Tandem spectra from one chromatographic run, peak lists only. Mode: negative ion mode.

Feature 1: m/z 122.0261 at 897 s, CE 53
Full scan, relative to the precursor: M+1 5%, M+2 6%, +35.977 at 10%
# Product m/z,Abundance
82.0746,52
84.1112,54
94.0306,83
99.0807,58
100.9436,60
122.0259,100

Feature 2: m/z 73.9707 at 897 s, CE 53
# Product m/z,Abundance
53.4018,100

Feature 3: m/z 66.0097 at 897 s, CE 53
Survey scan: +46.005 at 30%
# Product m/z,Abundance
65.1053,6
66.0097,100

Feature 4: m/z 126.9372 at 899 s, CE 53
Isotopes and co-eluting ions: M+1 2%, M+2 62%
# Product m/z,Abundance
51.5916,16
66.8476,16
66.9908,16
82.9465,100

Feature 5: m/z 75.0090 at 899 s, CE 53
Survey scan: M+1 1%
# Product m/z,Abundance
63.3084,7
75.0090,100

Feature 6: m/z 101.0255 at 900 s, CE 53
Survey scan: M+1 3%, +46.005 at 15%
# Product m/z,Abundance
58.9291,79
71.1529,79
81.6647,100
82.7863,91
84.4688,84
85.3405,72
90.8772,95
90.9151,72
98.2904,81

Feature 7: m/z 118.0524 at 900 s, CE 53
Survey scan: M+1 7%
# Product m/z,Abundance
53.0379,27
58.9723,32
68.9743,33
72.0092,41
74.0250,100
118.0530,33

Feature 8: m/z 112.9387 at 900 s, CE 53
# Product m/z,Abundance
68.9958,100
79.9576,14
112.9389,27

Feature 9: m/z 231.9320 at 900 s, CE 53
# Product m/z,Abundance
61.3883,68
71.1117,86
104.1657,100
140.4969,95
217.5825,93

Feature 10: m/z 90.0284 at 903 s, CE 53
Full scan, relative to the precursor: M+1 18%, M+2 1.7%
# Product m/z,Abundance
90.0286,100

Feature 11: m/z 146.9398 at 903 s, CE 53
# Product m/z,Abundance
58.9587,5
61.9883,100
87.9261,6
89.0250,4
94.0636,3
102.9500,5

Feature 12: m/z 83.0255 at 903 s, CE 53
# Product m/z,Abundance
82.0463,39
83.0256,100

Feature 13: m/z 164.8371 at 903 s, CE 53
# Product m/z,Abundance
52.9949,44
55.9780,48
63.9628,50
75.0088,61
164.8370,100

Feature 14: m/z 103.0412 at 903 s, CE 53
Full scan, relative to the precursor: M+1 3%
# Product m/z,Abundance
50.5196,83
50.9096,80
57.3843,81
57.7204,82
60.5967,82
64.3665,100
82.0542,89

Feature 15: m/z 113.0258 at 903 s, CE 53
# Product m/z,Abundance
57.0225,4
65.9399,4
68.9958,100
79.9578,10
85.0303,8
88.0312,4

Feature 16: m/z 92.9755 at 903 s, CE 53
# Product m/z,Abundance
65.0144,100
77.9982,75
84.0506,94

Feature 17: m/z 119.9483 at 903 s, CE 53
# Product m/z,Abundance
61.9882,100
80.9506,15

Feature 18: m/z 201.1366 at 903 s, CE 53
# Product m/z,Abundance
54.8512,30
55.2515,27
56.4227,27
76.5011,36
89.0253,100
99.3682,39
117.1688,42

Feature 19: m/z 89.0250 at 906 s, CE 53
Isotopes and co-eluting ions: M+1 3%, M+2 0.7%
# Product m/z,Abundance
71.0140,3
87.0093,2
89.0252,100

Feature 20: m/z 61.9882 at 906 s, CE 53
# Product m/z,Abundance
61.9883,100

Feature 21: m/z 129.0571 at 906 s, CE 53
# Product m/z,Abundance
70.2279,34
77.5564,33
84.9436,100
87.0364,36

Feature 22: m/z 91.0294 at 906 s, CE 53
# Product m/z,Abundance
50.3511,32
63.1854,31
91.0297,100

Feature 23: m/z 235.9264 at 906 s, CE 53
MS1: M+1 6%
# Product m/z,Abundance
71.8077,70
91.2957,84
92.5112,100
115.8026,100
147.3403,82

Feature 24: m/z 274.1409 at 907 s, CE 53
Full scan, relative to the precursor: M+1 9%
# Product m/z,Abundance
85.9442,81
145.1003,100
232.9530,79
274.1411,95

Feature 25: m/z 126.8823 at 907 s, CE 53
# Product m/z,Abundance
52.1543,40
63.2355,39
66.1002,36
66.4034,39
82.9466,100
94.4326,40
95.7162,41
100.4979,43
112.8132,44
120.1134,43

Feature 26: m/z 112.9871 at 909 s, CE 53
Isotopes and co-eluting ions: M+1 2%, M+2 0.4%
# Product m/z,Abundance
68.9958,100
79.9579,5
85.0302,6
106.0384,4

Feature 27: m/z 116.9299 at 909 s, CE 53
# Product m/z,Abundance
64.0438,19
73.0297,37
99.9270,97
113.0567,26
116.9299,100

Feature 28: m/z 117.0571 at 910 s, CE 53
# Product m/z,Abundance
54.9261,34
65.0018,33
73.0298,39
96.8544,45
99.9267,100

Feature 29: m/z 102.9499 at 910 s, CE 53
# Product m/z,Abundance
57.0343,41
59.0136,100
73.0297,32
74.9941,29

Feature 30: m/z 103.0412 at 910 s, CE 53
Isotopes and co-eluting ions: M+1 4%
# Product m/z,Abundance
70.0231,83
76.8121,80
80.9804,81
92.1246,100

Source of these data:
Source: Rattus norvegicus
Instrument: Thermo Q Exactive Orbitrap
This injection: time: 3 weeks treatment; material: serum; dose: 15 mg/kg/day; health: control (group housed); treatment: fluoxetine; group: Control
Title: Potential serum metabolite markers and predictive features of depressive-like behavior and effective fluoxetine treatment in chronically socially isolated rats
